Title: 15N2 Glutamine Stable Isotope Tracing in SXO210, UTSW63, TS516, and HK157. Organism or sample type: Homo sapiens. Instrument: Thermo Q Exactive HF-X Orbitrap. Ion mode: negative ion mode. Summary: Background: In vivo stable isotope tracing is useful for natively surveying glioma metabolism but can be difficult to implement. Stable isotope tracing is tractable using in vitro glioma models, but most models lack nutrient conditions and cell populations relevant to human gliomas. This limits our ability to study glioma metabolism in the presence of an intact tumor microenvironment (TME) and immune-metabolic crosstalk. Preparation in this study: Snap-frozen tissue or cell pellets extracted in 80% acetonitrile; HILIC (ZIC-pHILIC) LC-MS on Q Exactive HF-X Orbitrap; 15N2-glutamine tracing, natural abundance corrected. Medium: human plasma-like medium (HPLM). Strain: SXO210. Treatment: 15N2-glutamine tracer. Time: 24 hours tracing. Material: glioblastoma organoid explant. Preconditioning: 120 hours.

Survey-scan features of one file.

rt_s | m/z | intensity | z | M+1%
486 | 269.249 | 1.2e5 | - | -
486 | 155.038 | 1.1e5 | - | -
486 | 346.993 | 8.8e4 | - | -
487 | 74.025 | 9.0e5 | - | -
487 | 229.059 | 2.3e5 | - | -
487 | 169.038 | 2.2e5 | - | -
487 | 95.025 | 1.2e5 | - | -
487 | 86.025 | 1.1e5 | - | -
487 | 94.964 | 9.2e4 | - | -
487 | 94.038 | 8.2e4 | - | -
488 | 95.980 | 3.0e5 | - | -
488 | 301.092 | 2.2e5 | - | -
488 | 189.005 | 2.0e5 | - | -
488 | 272.883 | 1.5e5 | - | -
488 | 213.049 | 1.4e5 | - | -
488 | 71.014 | 1.2e5 | - | -
488 | 154.966 | 1.1e5 | - | -
489 | 114.020 | 3.1e5 | - | -
489 | 292.892 | 2.7e5 | - | -
489 | 132.043 | 2.2e5 | - | -
489 | 305.012 | 1.4e5 | - | -
489 | 89.009 | 1.0e5 | - | -
489 | 84.009 | 8.6e4 | - | -
490 | 121.005 | 7.4e5 | - | -
490 | 416.962 | 2.2e5 | - | -
490 | 231.018 | 2.0e5 | - | -
490 | 121.022 | 9.8e4 | - | -
490 | 116.960 | 9.8e4 | - | -
490 | 131.048 | 9.5e4 | - | -
490 | 139.975 | 9.3e4 | - | -
491 | 154.947 | 1.0e6 | - | -
491 | 232.979 | 6.1e5 | - | -
491 | 337.071 | 4.8e5 | - | -
491 | 137.996 | 2.0e5 | - | -
491 | 156.028 | 1.8e5 | - | -
491 | 143.035 | 1.7e5 | - | -
491 | 113.036 | 1.5e5 | - | -
491 | 166.026 | 1.4e5 | - | -
491 | 155.947 | 1.0e5 | - | -
491 | 80.917 | 9.2e4 | - | -
491 | 356.899 | 8.0e4 | - | -
491 | 246.981 | 6.9e4 | - | -
491 | 138.988 | 6.7e4 | - | -
493 | 173.958 | 5.3e5 | - | -
493 | 76.970 | 4.7e5 | - | -
493 | 174.955 | 3.3e5 | - | -
493 | 338.985 | 3.3e5 | - | -
493 | 116.047 | 1.6e5 | - | -
493 | 340.924 | 1.6e5 | - | -
493 | 285.989 | 1.3e5 | - | -
493 | 254.961 | 1.3e5 | - | -
493 | 126.020 | 1.0e5 | - | -
493 | 185.118 | 9.4e4 | - | -
494 | 277.051 | 1.5e5 | - | -
494 | 90.971 | 1.5e5 | - | -
494 | 154.950 | 9.3e4 | - | -
495 | 275.054 | 4.8e5 | - | -
495 | 74.013 | 1.4e5 | - | -
495 | 235.954 | 1.1e5 | - | -
495 | 220.945 | 9.4e4 | - | -
495 | 111.009 | 8.8e4 | - | -
495 | 250.948 | 7.7e4 | - | -
495 | 234.976 | 6.2e4 | - | -
496 | 87.045 | 6.8e5 | - | -
496 | 121.026 | 3.4e5 | - | -
496 | 186.039 | 2.9e5 | - | -
496 | 236.031 | 1.9e5 | - | -
496 | 181.010 | 1.8e5 | - | -
496 | 172.036 | 1.2e5 | - | -
496 | 130.051 | 1.2e5 | - | -
496 | 259.921 | 1.1e5 | - | -
496 | 221.067 | 9.4e4 | - | -
496 | 94.995 | 9.2e4 | - | -
496 | 223.020 | 8.1e4 | - | -
497 | 231.060 | 5.9e5 | - | -
497 | 296.052 | 2.3e5 | - | -
497 | 74.026 | 1.8e5 | - | -
497 | 161.994 | 1.7e5 | - | -
497 | 95.976 | 1.5e5 | - | -
497 | 140.012 | 1.1e5 | - | -
498 | 278.001 | 9.6e5 | - | -
498 | 96.978 | 1.7e5 | - | -
498 | 388.014 | 1.7e5 | - | -
498 | 335.902 | 1.4e5 | - | -
498 | 171.139 | 1.2e5 | - | -
498 | 279.998 | 1.2e5 | - | -
498 | 318.022 | 9.9e4 | - | -
498 | 155.038 | 8.2e4 | - | -
499 | 78.959 | 1.1e6 | - | -
499 | 239.077 | 1.7e5 | - | -
499 | 165.578 | 1.6e5 | - | -
499 | 160.949 | 1.2e5 | - | -
499 | 212.835 | 6.4e4 | - | -
501 | 664.118 | 2.5e5 | - | -
501 | 122.022 | 2.2e5 | - | -
501 | 353.028 | 2.1e5 | - | -
501 | 212.075 | 1.5e5 | - | -
501 | 189.077 | 1.2e5 | - | -
501 | 347.054 | 8.5e4 | - | -
502 | 182.059 | 4.7e5 | - | -
502 | 72.009 | 1.7e5 | - | -
502 | 218.036 | 1.6e5 | - | -
502 | 164.463 | 1.5e5 | - | -
502 | 171.066 | 1.2e5 | - | -
502 | 299.027 | 9.2e4 | - | -
502 | 271.105 | 7.6e4 | - | -
503 | 174.088 | 1.2e6 | - | -
503 | 131.083 | 8.9e5 | - | -
503 | 165.037 | 4.5e5 | - | -
503 | 244.059 | 3.7e5 | - | -
503 | 306.174 | 3.0e5 | - | -
503 | 122.985 | 2.1e5 | - | -
503 | 366.015 | 2.0e5 | - | -
503 | 195.051 | 1.9e5 | - | -
503 | 205.072 | 1.1e5 | - | -
503 | 228.064 | 8.2e4 | - | -
504 | 125.899 | 2.4e5 | - | -
504 | 350.041 | 1.9e5 | - | -
504 | 108.022 | 1.3e5 | - | -
504 | 673.099 | 1.3e5 | - | -
504 | 242.085 | 1.2e5 | - | -
504 | 134.047 | 9.1e4 | - | -
504 | 242.085 | 8.6e4 | - | -
504 | 141.019 | 7.9e4 | - | -
504 | 77.807 | 7.5e4 | - | -
505 | 125.900 | 4.5e5 | - | -
505 | 367.990 | 3.7e5 | - | -
505 | 635.143 | 3.4e5 | - | -
505 | 114.936 | 2.8e5 | - | -
505 | 254.078 | 2.7e5 | - | -
505 | 159.066 | 2.1e5 | - | -
505 | 369.987 | 2.0e5 | - | -
505 | 210.089 | 1.9e5 | - | -
505 | 695.081 | 1.6e5 | - | -
505 | 96.009 | 1.6e5 | - | -
505 | 244.965 | 1.1e5 | - | -
505 | 137.004 | 1.1e5 | - | -
505 | 241.218 | 9.7e4 | - | -
505 | 120.022 | 8.7e4 | - | -
505 | 77.863 | 7.4e4 | - | -
506 | 240.970 | 2.6e5 | - | -
506 | 76.520 | 1.6e5 | - | -
506 | 410.051 | 1.5e5 | - | -
506 | 657.125 | 1.3e5 | - | -
506 | 651.117 | 1.1e5 | - | -
506 | 160.007 | 1.0e5 | - | -
506 | 187.061 | 8.8e4 | - | -
507 | 123.902 | 1.0e6 | - | -
507 | 329.056 | 2.8e5 | - | -
507 | 233.031 | 1.6e5 | - | -
507 | 273.086 | 1.5e5 | - | -
507 | 242.967 | 1.5e5 | - | -
507 | 371.986 | 1.4e5 | - | -
507 | 116.935 | 1.2e5 | - | -
507 | 157.006 | 1.0e5 | - | -
509 | 497.094 | 3.5e5 | - | -
509 | 288.066 | 3.2e5 | - | -
509 | 143.071 | 2.9e5 | - | -
509 | 519.076 | 1.9e5 | - | -
509 | 228.099 | 1.8e5 | - | -
509 | 488.028 | 1.5e5 | - | -
509 | 327.997 | 1.3e5 | - | -
509 | 77.795 | 7.5e4 | - | -
510 | 103.053 | 7.8e5 | - | -
510 | 129.032 | 7.5e5 | - | -
510 | 331.055 | 5.7e5 | - | -
510 | 337.063 | 5.3e5 | - | -
510 | 228.049 | 3.5e5 | - | -
510 | 320.011 | 3.1e5 | - | -
510 | 250.020 | 2.6e5 | - | -
510 | 535.050 | 1.5e5 | - | -
510 | 321.038 | 1.4e5 | - | -
510 | 85.030 | 1.3e5 | - | -
510 | 204.004 | 1.1e5 | - | -
510 | 332.052 | 9.8e4 | - | -
510 | 110.025 | 9.0e4 | - | -
510 | 77.853 | 8.6e4 | - | -
510 | 77.830 | 6.5e4 | - | -
511 | 316.078 | 5.0e5 | - | -
511 | 184.002 | 4.5e5 | - | -
511 | 353.037 | 4.1e5 | - | -
511 | 375.019 | 3.8e5 | - | -
511 | 88.004 | 3.7e5 | - | -
511 | 359.045 | 2.6e5 | - | -
511 | 266.005 | 2.4e5 | - | -
511 | 513.068 | 2.2e5 | - | -
511 | 143.108 | 1.4e5 | - | -
511 | 141.019 | 1.3e5 | - | -
511 | 86.025 | 1.0e5 | - | -
511 | 331.046 | 9.8e4 | - | -
512 | 146.049 | 8.9e5 | - | -
512 | 353.066 | 8.4e5 | - | -
512 | 146.048 | 7.5e5 | - | -
512 | 169.025 | 2.0e5 | - | -
512 | 390.993 | 1.8e5 | - | -
512 | 214.981 | 8.7e4 | - | -
512 | 80.338 | 7.3e4 | - | -
513 | 119.059 | 1.6e5 | - | -
513 | 299.027 | 1.0e5 | - | -
513 | 94.995 | 9.6e4 | - | -
